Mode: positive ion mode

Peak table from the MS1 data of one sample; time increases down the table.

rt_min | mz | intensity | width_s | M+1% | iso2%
14.34 | 249.206 | 2.0e4 | 25 | - | -
14.34 | 541.280 | 1.1e4 | 33 | - | -
14.34 | 380.041 | 7.3e3 | 42 | - | -
14.37 | 337.160 | 2.5e4 | 12 | - | -
14.37 | 810.451 | 7.9e3 | 22 | - | -
14.37 | 559.362 | 6.1e3 | 36 | - | -
14.41 | 195.087 | 1.4e4 | 9 | - | -
14.44 | 382.029 | 1.6e4 | 50 | - | -
14.44 | 1118.761 | 7.3e3 | 17 | - | -
14.49 | 381.035 | 2.1e4 | 92 | - | -
14.49 | 391.284 | 1.3e4 | 25 | - | -
14.49 | 489.160 | 1.2e4 | 16 | - | -
14.49 | 607.264 | 6.9e3 | 12 | - | -
14.49 | 172.133 | 6.6e3 | 10 | - | -
14.52 | 236.184 | 3.9e4 | 88 | - | -
14.52 | 195.087 | 1.5e4 | 18 | - | -
14.52 | 191.121 | 1.3e4 | 14 | - | -
14.52 | 377.046 | 6.3e3 | 14 | - | -
14.55 | 811.918 | 3.1e4 | 94 | - | -
14.61 | 249.206 | 2.1e4 | 22 | - | -
14.61 | 311.139 | 2.0e4 | 11 | - | -
14.64 | 380.037 | 1.1e4 | 25 | - | -
14.64 | 405.208 | 9.3e3 | 65 | - | -
14.67 | 1495.701 | 2.7e4 | 15 | - | -
14.67 | 337.212 | 2.5e4 | 8 | - | -
14.67 | 304.636 | 1.9e4 | 17 | - | -
14.67 | 188.019 | 1.3e4 | 27 | - | -
14.67 | 166.088 | 1.1e4 | 11 | - | -
14.67 | 189.018 | 8.7e3 | 35 | - | -
14.71 | 471.101 | 3.3e4 | 6 | - | -
14.71 | 473.206 | 3.0e4 | 8 | - | -
14.71 | 473.198 | 2.4e4 | 8 | - | -
14.71 | 612.207 | 1.7e4 | 15 | - | -
14.71 | 641.269 | 1.4e4 | 13 | - | -
14.71 | 379.045 | 9.1e3 | 16 | - | -
14.74 | 308.128 | 3.0e4 | 9 | - | -
14.74 | 224.185 | 2.1e4 | 18 | - | -
14.74 | 188.020 | 6.3e3 | 58 | - | -
14.82 | 499.116 | 2.9e4 | 12 | - | -
14.82 | 385.102 | 1.8e4 | 15 | - | -
